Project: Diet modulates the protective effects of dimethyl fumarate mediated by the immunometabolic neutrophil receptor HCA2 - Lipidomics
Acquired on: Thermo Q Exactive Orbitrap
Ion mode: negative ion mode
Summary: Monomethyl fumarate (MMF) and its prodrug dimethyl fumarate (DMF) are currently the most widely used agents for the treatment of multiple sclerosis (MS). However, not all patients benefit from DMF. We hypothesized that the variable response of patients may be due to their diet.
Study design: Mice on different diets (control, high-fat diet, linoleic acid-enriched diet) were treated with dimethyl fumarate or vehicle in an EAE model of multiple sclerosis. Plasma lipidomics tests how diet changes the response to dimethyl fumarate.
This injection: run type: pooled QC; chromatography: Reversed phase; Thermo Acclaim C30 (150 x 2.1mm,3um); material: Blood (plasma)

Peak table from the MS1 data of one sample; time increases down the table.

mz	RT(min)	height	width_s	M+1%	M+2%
616.929	21.37	7.8e4	11	-	-
565.126	21.37	7.6e4	11	-	-
660.873	21.37	7.3e4	11	-	-
580.867	21.37	7.1e4	11	-	-
942.852	21.37	6.9e4	11	-	-
728.860	21.37	6.8e4	11	-	-
850.820	21.37	6.7e4	11	-	-
996.824	21.37	6.4e4	11	-	-
701.101	21.37	6.4e4	11	35	-
537.901	21.37	6.3e4	11	-	-
698.874	21.37	6.1e4	11	-	-
524.897	21.37	6.1e4	11	-	-
648.855	21.37	5.6e4	11	-	-
766.862	21.37	5.6e4	11	-	-
512.878	21.37	5.4e4	11	-	-
442.894	21.37	5.2e4	11	-	-
796.848	21.37	5.1e4	11	-	-
684.917	21.37	5.0e4	11	-	-
632.925	21.37	4.9e4	11	-	-
716.842	21.37	4.7e4	11	-	-
918.807	21.37	4.7e4	11	-	-
986.794	21.37	4.6e4	11	-	-
564.937	21.37	4.4e4	11	-	-
752.904	21.37	4.3e4	11	-	-
1010.840	21.37	4.3e4	11	-	-
769.089	21.37	4.1e4	11	-	-
636.829	21.37	3.9e4	11	-	-
568.841	21.37	3.7e4	11	-	-
864.836	21.37	3.6e4	11	-	-
820.892	21.37	3.6e4	14	-	-
644.902	21.37	3.3e4	11	-	-
704.817	21.37	3.3e4	11	-	-
784.830	21.37	3.2e4	14	-	-
1064.811	21.37	3.1e4	11	-	-
1486.163	21.42	6.1e4	17	113	65
960.898	21.42	5.0e4	17	60	-
353.201	21.42	3.5e4	190	-	-
821.499	21.42	3.2e4	297	-	-
677.682	21.56	4.4e4	49	56	-
691.698	21.56	3.1e4	46	-	-
378.154	21.65	8.3e4	16	-	-
1053.888	21.65	5.3e4	17	77	-
548.942	21.65	4.8e4	16	-	-
602.914	21.70	3.7e5	14	10	5
670.902	21.70	3.5e5	11	11	-
860.850	21.70	2.8e5	11	14	-
738.890	21.70	2.8e5	11	15	-
578.870	21.70	2.8e5	11	10	31
534.927	21.70	2.7e5	16	10	-
806.878	21.70	2.5e5	11	11	-
646.858	21.70	2.4e5	11	9	34
714.845	21.70	2.3e5	11	13	31
928.838	21.70	2.1e5	11	17	-
510.882	21.70	1.9e5	14	-	-
782.833	21.70	1.8e5	11	14	36
874.866	21.70	1.8e5	11	-	-
942.853	21.70	1.5e5	11	-	-
850.821	21.70	1.4e5	11	-	-
996.825	21.70	1.4e5	11	-	-
918.809	21.70	1.2e5	11	-	-
384.936	21.70	1.2e5	14	-	-
728.861	21.70	1.1e5	11	-	-
316.948	21.70	1.1e5	11	-	-
537.901	21.70	1.1e5	11	-	-
796.848	21.70	1.0e5	11	-	-
660.873	21.70	1.0e5	11	-	-
605.889	21.70	1.0e5	11	-	-
592.886	21.70	9.7e4	11	-	-
565.127	21.70	9.0e4	16	24	-
497.139	21.70	8.6e4	16	24	-
673.877	21.70	8.5e4	11	-	-
864.837	21.70	8.5e4	11	-	-
986.796	21.70	8.5e4	11	-	-
1064.812	21.70	8.2e4	11	-	-
741.865	21.70	8.0e4	11	36	-
630.887	21.70	7.7e4	11	-	-
616.930	21.70	7.6e4	16	-	-
698.874	21.70	7.4e4	11	-	-
766.862	21.70	7.2e4	11	-	-
932.825	21.70	7.2e4	11	-	-
633.114	21.70	7.0e4	16	-	-
1078.828	21.70	6.7e4	11	-	-
684.917	21.70	6.7e4	11	-	-
524.898	21.70	6.3e4	14	-	-
820.894	21.70	6.2e4	11	-	-
701.102	21.70	6.2e4	14	-	-
512.879	21.70	6.1e4	11	-	-
769.090	21.70	6.0e4	11	-	-
888.882	21.70	6.0e4	11	-	-
752.905	21.70	5.9e4	11	-	-
704.818	21.70	5.7e4	11	-	-
837.077	21.70	5.7e4	11	-	-
809.853	21.70	5.7e4	11	-	-
636.829	21.70	5.5e4	11	-	-
834.851	21.70	5.1e4	11	-	-
1054.784	21.70	5.0e4	11	-	-
905.065	21.70	5.0e4	11	-	-
1132.800	21.70	5.0e4	11	-	-
442.895	21.70	4.9e4	11	-	-
772.806	21.70	4.7e4	11	-	-
564.937	21.70	4.6e4	11	-	-
619.905	21.70	4.6e4	11	-	-
632.925	21.70	4.5e4	11	-	-
852.817	21.70	4.5e4	11	-	-
902.838	21.70	4.5e4	11	-	-
973.054	21.70	4.4e4	11	-	-
945.827	21.70	4.4e4	11	66	-
568.841	21.70	4.4e4	11	-	-
700.912	21.70	4.2e4	11	-	-
956.869	21.70	4.2e4	11	-	-
1554.228	21.70	4.1e4	16	83	62
848.866	21.70	4.0e4	11	-	-
840.793	21.70	4.0e4	11	-	-
780.878	21.70	3.9e4	11	-	-
712.891	21.70	3.9e4	14	-	-
920.806	21.70	3.8e4	11	-	-
730.859	21.70	3.6e4	11	-	-
687.893	21.70	3.6e4	11	-	-
663.849	21.70	3.6e4	11	-	-
706.815	21.70	3.6e4	11	-	-
970.826	21.70	3.5e4	14	-	-
916.854	21.70	3.3e4	11	-	-
594.882	21.70	3.3e4	11	-	-
469.913	21.70	3.3e4	11	-	-
500.853	21.70	3.2e4	11	-	-
638.827	21.70	3.2e4	11	-	-
891.857	21.70	3.2e4	11	-	-
595.861	21.70	3.1e4	11	-	-
646.941	21.70	3.1e4	11	-	-
1136.785	21.70	3.1e4	11	-	-
988.792	21.70	3.1e4	16	-	-
1010.841	21.75	1.2e5	11	-	-
1000.811	21.75	5.5e4	11	-	-
1068.799	21.75	4.7e4	11	-	-
676.397	21.75	4.3e4	16	-	-
1146.815	21.75	4.2e4	14	-	-
788.523	21.75	4.0e4	14	40	-
798.847	21.75	3.7e4	11	-	-
704.428	21.75	3.7e4	16	-	-
908.781	21.75	3.1e4	11	-	-
826.857	21.75	3.1e4	11	-	-
705.714	21.97	3.7e4	61	-	-
578.870	22.01	3.3e5	221	9	28
510.882	22.01	2.0e5	216	9	32
537.901	22.01	1.1e5	309	-	-
592.886	22.01	1.1e5	238	-	-
565.127	22.01	1.0e5	195	20	-
633.115	22.01	8.7e4	216	-	-
630.887	22.01	8.3e4	192	-	-
568.842	22.01	5.5e4	43	-	-
442.895	22.01	5.2e4	144	-	-
662.871	22.01	4.7e4	174	-	-
500.854	22.01	3.7e4	37	-	-
594.883	22.01	3.7e4	73	-	-
527.873	22.01	3.7e4	70	-	-
306.919	22.01	3.3e4	14	-	-
646.858	22.06	3.1e5	366	10	30
714.846	22.06	2.7e5	411	-	-
782.833	22.06	2.1e5	419	-	-
850.821	22.06	1.8e5	403	-	-
728.861	22.06	1.2e5	213	-	-
660.874	22.06	1.2e5	317	-	-
932.825	22.06	9.7e4	305	-	-
864.837	22.06	9.5e4	307	-	-
766.861	22.06	7.3e4	157	-	-
701.102	22.06	7.2e4	521	-	-
809.852	22.06	7.1e4	495	50	-
524.898	22.06	7.0e4	153	-	-
834.849	22.06	6.8e4	171	-	-
784.830	22.06	6.7e4	465	-	-
704.819	22.06	6.3e4	83	-	-
877.840	22.06	5.8e4	491	-	-
772.806	22.06	5.2e4	56	-	-
595.861	22.06	4.6e4	71	-	-
730.859	22.06	4.6e4	166	-	-
636.831	22.06	4.6e4	86	-	-
706.816	22.06	4.5e4	23	-	-
840.794	22.06	4.3e4	58	-	-
970.826	22.06	4.3e4	181	-	-
768.901	22.06	4.1e4	189	-	-
908.782	22.06	4.0e4	67	-	-
798.847	22.06	3.9e4	259	-	-
1014.828	22.06	3.9e4	59	-	-
663.849	22.06	3.8e4	52	-	-
904.878	22.06	3.4e4	30	-	-
892.811	22.06	3.3e4	122	-	-
570.839	22.06	3.2e4	39	-	-
827.049	22.06	3.1e4	79	-	-
816.555	22.11	6.6e4	21	57	47
732.461	22.11	6.5e4	22	52	-
648.367	22.11	6.1e4	22	-	-
666.369	22.11	5.2e4	22	45	62
760.493	22.11	4.8e4	22	-	-
826.584	22.11	4.6e4	16	46	-
788.524	22.11	4.6e4	23	51	40
677.401	22.11	4.6e4	22	69	-
658.396	22.11	4.4e4	19	-	-
694.401	22.11	3.6e4	19	-	-
916.855	22.11	3.5e4	194	-	-
984.843	22.11	3.3e4	154	-	-
935.800	22.11	3.1e4	73	-	-
722.432	22.11	3.1e4	19	-	-
854.616	22.20	3.3e4	35	-	-
836.889	22.31	3.1e4	185	-	-
619.905	22.42	4.7e4	422	-	-
872.619	22.49	3.1e4	9	-	-
676.398	22.52	9.0e4	9	41	-
704.430	22.52	7.6e4	33	41	31
686.427	22.52	6.4e4	8	-	-
714.459	22.52	5.1e4	9	-	-
844.587	22.52	4.7e4	32	-	-
742.491	22.52	4.6e4	11	-	-
666.370	22.52	3.3e4	8	-	-
459.328	22.67	6.9e4	322	-	-
852.818	22.77	5.6e4	415	-	-
311.202	22.77	5.0e4	130	29	-
698.874	22.79	7.4e4	181	-	-
712.891	22.79	4.1e4	170	-	-
796.849	22.82	1.1e5	490	-	-
783.836	22.87	3.1e4	203	-	-
469.914	22.90	3.3e4	215	-	-
699.480	22.90	3.2e4	126	-	-
769.090	22.94	7.0e4	429	-	-
687.893	22.94	5.1e4	255	-	-
902.838	22.94	4.7e4	192	59	-
564.938	22.97	4.6e4	217	-	-
632.926	22.99	5.4e4	227	-	-
676.398	23.11	9.3e4	6	-	-
896.840	23.11	3.4e4	23	-	-
760.864	23.11	3.1e4	105	-	-
787.848	23.16	3.1e4	144	-	-
772.885	23.18	3.3e4	180	-	-
716.843	23.23	8.5e4	411	-	-
918.808	23.33	1.2e5	659	-	-
644.903	23.33	3.2e4	181	-	-
826.857	23.35	4.9e4	200	-	-
946.839	23.45	3.6e4	81	-	-
605.889	23.47	1.1e5	697	-	-
866.836	23.47	4.1e4	164	-	-
638.337	23.47	3.2e4	43	-	-
905.065	23.50	6.4e4	389	36	-
673.877	23.52	9.5e4	884	-	-
700.913	23.52	4.7e4	191	-	-
1032.813	23.55	3.9e4	83	-	-
1340.748	23.62	3.8e4	186	-	-
690.883	23.69	4.7e4	202	-	-
823.869	23.69	3.9e4	295	-	-
560.904	23.74	3.6e4	356	-	-
1068.797	23.76	6.9e4	320	-	-
714.929	23.76	4.7e4	201	-	-
1041.041	23.76	3.3e4	294	-	-
837.077	23.78	7.5e4	468	-	-
908.861	23.81	3.5e4	179	-	-
848.866	23.85	4.3e4	183	-	-
782.915	23.85	4.0e4	289	-	-
964.826	23.88	4.3e4	47	-	-
851.093	23.90	3.7e4	170	-	-
1184.963	23.90	3.1e4	19	-	-
741.864	23.95	8.7e4	883	-	-
1134.795	23.95	3.3e4	151	-	-
973.053	23.97	5.1e4	346	-	-
971.833	24.02	3.3e4	128	-	-
1037.827	24.07	3.5e4	124	-	-
1218.786	24.09	3.1e4	44	-	-
780.878	24.12	4.7e4	175	-	-
840.874	24.12	3.7e4	137	-	-
1071.822	24.14	3.4e4	129	-	-
988.792	24.17	4.5e4	141	-	-
753.855	24.19	3.2e4	55	-	-
1095.820	24.21	3.4e4	61	-	-
1137.928	24.23	5.3e4	35	-	-
1183.964	24.23	4.0e4	32	-	-
1239.022	24.23	3.5e4	75	-	-
1361.176	24.23	3.1e4	10	-	-
715.848	24.26	4.6e4	142	-	-
918.891	24.28	3.4e4	189	-	-
1105.813	24.30	3.4e4	43	-	-
1030.822	24.40	3.4e4	148	-	-
1082.813	24.42	3.1e4	182	-	-
986.795	24.45	1.1e5	433	-	-
1272.760	24.45	4.0e4	141	-	-
934.823	24.45	3.7e4	190	-	-
945.827	24.47	5.5e4	452	-	-
1150.800	24.47	3.1e4	190	-	-
1013.816	24.54	4.6e4	356	-	-
1000.812	24.61	7.6e4	576	-	-
962.832	24.61	4.1e4	16	-	-
920.805	24.64	5.3e4	212	-	-
1136.786	24.64	5.2e4	345	-	-
1066.807	24.64	3.6e4	102	56	-
878.851	24.64	3.4e4	352	-	-
758.869	24.68	6.0e4	49	-	-
551.917	24.68	3.5e4	326	-	-
1003.833	24.68	3.5e4	111	-	-
1081.802	24.73	3.9e4	621	-	-
1326.733	24.78	3.2e4	92	-	-
844.585	24.83	3.4e4	13	-	-
872.617	24.83	3.1e4	18	-	-
1182.961	24.85	3.7e4	128	-	-
1002.810	24.97	3.2e4	399	-	-
719.860	25.04	3.2e4	14	-	-
765.876	25.06	5.8e4	48	-	-
976.849	25.06	3.5e4	24	-	-
1122.768	25.10	6.4e4	379	-	-
1258.744	25.41	3.8e4	277	-	-
725.854	25.55	3.1e4	29	-	-
1154.929	25.68	4.5e4	107	87	-
1361.176	25.68	3.5e4	56	-	-
969.840	25.75	4.3e4	14	-	-
1249.049	25.75	4.3e4	185	-	-
697.888	25.75	3.3e4	77	-	-
794.864	25.78	4.0e4	111	-	-
1250.053	25.83	4.2e4	133	-	-
1277.082	25.83	3.9e4	150	-	-
1222.021	25.85	4.3e4	137	-	-
634.890	25.89	5.5e4	7	-	-
702.877	25.92	3.1e4	37	-	-
1133.800	26.08	4.3e4	244	-	-
755.880	26.10	4.5e4	385	-	-
1082.811	26.14	3.7e4	57	-	-
959.845	26.14	3.5e4	266	-	-
1210.992	26.14	3.4e4	140	-	-
1296.805	26.19	3.6e4	187	-	-
1054.782	26.21	7.5e4	625	-	-
978.761	26.23	3.1e4	222	-	-
1190.757	26.31	4.8e4	149	-	-
1038.815	26.38	3.2e4	327	-	-
1296.087	26.42	3.1e4	154	-	-
1027.832	26.44	3.9e4	212	-	-
566.901	26.55	4.0e4	145	-	-
1163.808	26.62	3.1e4	59	-	-
1124.766	26.65	3.3e4	42	-	-
1240.024	26.71	3.3e4	83	-	-
1126.897	26.74	4.5e4	211	-	-
894.844	26.74	4.2e4	57	-	-
1134.796	26.74	3.1e4	85	-	-
1192.989	26.76	4.7e4	190	-	-
1165.957	26.78	4.5e4	37	-	-
1184.961	26.78	3.2e4	182	53	-
634.889	26.92	3.3e4	79	-	-
1221.018	26.94	4.7e4	243	-	-
1305.113	26.94	4.2e4	8	82	-
1071.823	26.94	3.6e4	10	-	-
1204.774	26.96	4.5e4	146	-	-
1150.800	26.96	3.3e4	120	-	-
916.854	26.99	3.1e4	37	-	-
1201.787	27.01	3.8e4	39	72	-
1278.083	27.11	3.9e4	60	-	-
1108.895	27.13	3.7e4	42	-	-
1056.781	27.17	4.0e4	106	-	-
1127.900	27.17	3.5e4	260	-	-
1052.830	27.19	3.2e4	17	-	-
1365.976	27.23	3.1e4	11	-	-
1044.836	27.35	3.4e4	79	-	-
1032.813	27.35	3.3e4	98	-	-
867.856	27.37	4.6e4	31	-	-
1486.750	27.37	4.1e4	24	-	-
1540.722	27.42	3.4e4	71	-	-
1098.805	27.42	3.2e4	39	-	-
750.463	27.44	3.2e4	141	-	-
719.860	27.44	3.2e4	31	-	-
1202.788	27.44	3.1e4	8	-	-
772.884	27.55	3.2e4	66	-	-
1105.812	27.66	3.5e4	21	-	-
1037.826	27.69	3.9e4	103	-	-
760.862	27.69	3.2e4	68	-	-
935.845	27.71	3.9e4	63	-	-
799.870	27.92	4.4e4	204	-	-
851.824	28.07	3.1e4	18	-	-
1037.826	28.14	3.8e4	73	-	-
1136.925	28.17	5.8e4	19	-	-
1164.957	28.17	5.6e4	260	-	-
1193.991	28.17	4.5e4	36	-	-
888.599	28.17	4.0e4	18	-	-
772.884	28.17	3.9e4	12	-	-
1218.784	28.17	3.3e4	9	-	-
891.857	28.19	4.1e4	412	-	-
1211.993	28.19	3.8e4	17	64	-
566.901	28.22	4.4e4	21	-	-
702.877	28.22	4.1e4	18	-	-
1065.815	28.28	5.3e4	328	-	-
670.732	28.28	3.2e4	24	-	-
1217.778	28.35	3.2e4	264	-	-
1404.749	28.46	4.8e4	446	-	-
734.458	28.50	4.6e4	71	41	-
729.512	28.50	3.5e4	87	-	-
724.429	28.50	3.2e4	76	-	-
1364.791	28.50	3.1e4	210	-	-
1149.790	28.55	3.9e4	49	-	-
833.863	28.60	5.3e4	33	-	-
1066.808	28.62	3.4e4	98	-	-
804.818	28.71	3.1e4	15	-	-
983.789	28.75	3.2e4	130	-	-
821.841	28.91	3.1e4	72	-	-
760.862	29.03	3.1e4	22	-	-
1147.816	29.09	3.3e4	194	-	-
1066.809	29.16	3.1e4	22	-	-
690.413	29.21	3.2e4	111	-	-
799.554	29.26	3.5e4	26	-	-
1540.721	29.37	3.4e4	64	-	-
